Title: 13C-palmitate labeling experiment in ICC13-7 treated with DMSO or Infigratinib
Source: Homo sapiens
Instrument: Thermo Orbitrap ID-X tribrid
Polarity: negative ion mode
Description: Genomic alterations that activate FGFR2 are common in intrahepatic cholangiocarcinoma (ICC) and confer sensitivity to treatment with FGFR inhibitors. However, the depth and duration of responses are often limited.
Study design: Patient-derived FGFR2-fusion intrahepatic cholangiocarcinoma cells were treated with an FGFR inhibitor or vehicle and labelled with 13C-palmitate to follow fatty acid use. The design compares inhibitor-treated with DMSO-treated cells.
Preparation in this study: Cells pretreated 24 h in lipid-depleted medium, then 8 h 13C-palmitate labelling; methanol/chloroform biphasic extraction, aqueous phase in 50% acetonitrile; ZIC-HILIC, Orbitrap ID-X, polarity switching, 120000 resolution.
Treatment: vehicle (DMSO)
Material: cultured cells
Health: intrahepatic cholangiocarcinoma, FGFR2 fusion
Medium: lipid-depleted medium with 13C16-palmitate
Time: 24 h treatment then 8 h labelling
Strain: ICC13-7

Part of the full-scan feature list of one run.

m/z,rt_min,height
112.052,16.18,1.2e5
140.012,16.21,6.9e5
140.012,16.22,1.0e6
173.009,16.22,7.0e5
175.016,16.22,5.3e5
130.023,16.22,1.1e5
140.012,16.26,1.0e6
173.009,16.26,7.7e5
175.016,16.26,4.9e5
144.975,16.30,1.6e5
116.929,16.30,1.4e5
129.019,16.30,1.4e5
133.014,16.30,1.1e5
212.075,16.32,7.4e5
140.012,16.33,1.0e6
173.009,16.33,4.7e5
175.016,16.33,3.9e5
100.986,16.33,3.3e5
112.052,16.33,1.1e5
177.023,16.33,8.6e4
100.986,16.37,3.2e5
212.075,16.40,6.6e5
105.000,16.40,4.7e5
90.971,16.40,2.7e5
140.012,16.41,9.1e5
175.043,16.41,4.3e5
173.009,16.41,3.9e5
100.986,16.41,3.4e5
112.052,16.41,1.2e5
76.970,16.43,7.1e5
116.929,16.43,1.7e5
104.004,16.43,9.0e4
144.975,16.45,1.5e5
173.009,16.49,2.9e5
175.016,16.49,2.2e5
212.075,16.51,7.6e5
76.970,16.51,7.2e5
78.959,16.51,4.4e5
104.004,16.51,1.0e5
95.980,16.51,8.1e4
140.012,16.52,8.0e5
175.043,16.52,4.5e5
105.000,16.52,4.3e5
175.016,16.52,2.6e5
90.971,16.55,2.7e5
104.004,16.55,8.7e4
140.012,16.56,8.8e5
175.043,16.56,3.0e5
76.970,16.59,7.1e5
112.052,16.60,9.1e4
175.043,16.63,4.4e5
78.959,16.63,3.8e5
90.971,16.63,2.6e5
116.929,16.63,1.9e5
100.986,16.64,3.0e5
144.975,16.64,1.4e5
212.075,16.66,7.8e5
140.012,16.66,5.3e5
579.027,16.66,1.7e5
140.012,16.68,6.8e5
175.043,16.68,4.6e5
133.014,16.68,7.4e4
76.970,16.70,7.1e5
116.929,16.70,1.7e5
175.016,16.70,1.6e5
140.012,16.72,6.0e5
144.975,16.72,1.4e5
175.043,16.76,4.5e5
100.986,16.76,3.1e5
116.928,16.76,1.8e5
104.004,16.78,8.7e4
140.012,16.80,5.3e5
100.986,16.82,3.0e5
140.012,16.84,5.2e5
175.043,16.84,2.9e5
100.986,16.84,2.3e5
112.052,16.84,7.9e4
140.012,16.86,4.9e5
105.000,16.86,4.2e5
116.929,16.86,1.9e5
175.043,16.88,4.8e5
100.986,16.88,3.5e5
76.970,16.90,6.8e5
140.012,16.90,4.7e5
124.007,16.90,3.6e5
134.895,16.92,1.8e5
98.967,16.94,1.8e5
116.929,16.94,1.6e5
124.007,16.94,1.5e5
116.929,16.96,9.9e4
76.970,16.99,7.4e5
104.004,16.99,8.7e4
175.043,17.00,4.9e5
144.975,17.00,1.1e5
105.000,17.03,3.9e5
100.986,17.03,3.6e5
172.958,17.03,7.9e4
116.929,17.04,2.0e5
212.075,17.07,8.2e5
76.970,17.07,7.7e5
105.000,17.07,4.0e5
112.052,17.09,1.1e5
116.929,17.09,9.2e4
140.012,17.12,4.1e5
116.929,17.12,1.7e5
175.043,17.13,4.8e5
140.012,17.13,3.9e5
116.928,17.13,8.9e4
76.970,17.16,7.6e5
140.012,17.16,4.1e5
78.959,17.16,2.8e5
100.986,17.21,3.5e5
140.012,17.22,2.9e5
175.043,17.22,2.2e5
100.986,17.22,1.1e5
76.970,17.25,7.2e5
116.929,17.25,2.0e5
105.000,17.30,3.8e5
89.024,17.30,1.5e5
426.022,17.30,8.8e4
144.975,17.30,8.5e4
104.004,17.30,8.4e4
140.012,17.31,2.8e5
175.043,17.34,4.9e5
90.971,17.34,3.0e5
78.959,17.34,2.6e5
112.052,17.34,1.2e5
172.958,17.34,8.2e4
140.012,17.36,3.8e5
100.986,17.36,3.7e5
76.970,17.39,7.6e5
105.000,17.39,3.8e5
96.970,17.39,3.1e5
140.012,17.40,2.6e5
175.043,17.40,2.2e5
116.929,17.40,9.3e4
76.970,17.43,7.4e5
100.986,17.43,3.2e5
140.012,17.43,3.2e5
116.929,17.43,2.0e5
175.043,17.45,5.1e5
100.986,17.45,1.1e5
144.975,17.45,8.3e4
76.970,17.48,7.3e5
172.958,17.48,9.8e4
95.980,17.48,8.8e4
140.012,17.50,2.4e5
100.986,17.53,3.5e5
116.929,17.53,2.8e5
144.975,17.53,8.4e4
140.012,17.54,3.0e5
112.052,17.54,1.1e5
76.970,17.57,7.6e5
175.043,17.57,4.8e5
105.000,17.57,3.7e5
140.012,17.59,2.3e5
116.929,17.62,4.5e5
90.971,17.62,3.1e5
194.906,17.63,2.5e5
76.970,17.66,7.2e5
116.929,17.66,5.6e5
140.012,17.66,2.8e5
116.929,17.71,6.3e5
100.986,17.71,3.7e5
144.975,17.71,7.4e4
175.043,17.72,2.0e5
116.929,17.76,6.9e5
105.000,17.76,3.5e5
140.012,17.76,2.6e5
112.052,17.76,1.0e5
175.043,17.77,4.8e5
194.906,17.77,3.1e5
140.012,17.77,1.9e5
134.895,17.77,8.3e4
144.975,17.77,7.6e4
116.929,17.80,7.1e5
140.012,17.80,2.6e5
116.929,17.85,7.0e5
134.895,17.85,1.4e5
172.958,17.86,8.6e4
117.929,17.86,7.3e4
194.906,17.89,3.1e5
90.971,17.89,3.0e5
140.012,17.89,2.4e5
116.929,17.91,6.9e5
134.895,17.91,1.4e5
175.043,17.94,4.7e5
134.895,17.94,2.7e5
98.967,17.94,1.3e5
136.892,17.94,9.0e4
212.075,17.98,7.8e5
100.986,18.00,8.8e4
76.970,18.03,7.4e5
175.043,18.03,5.1e5
140.012,18.03,2.3e5
112.052,18.03,1.1e5
175.043,18.04,2.1e5
116.929,18.07,3.9e5
90.971,18.07,3.4e5
140.012,18.09,2.1e5
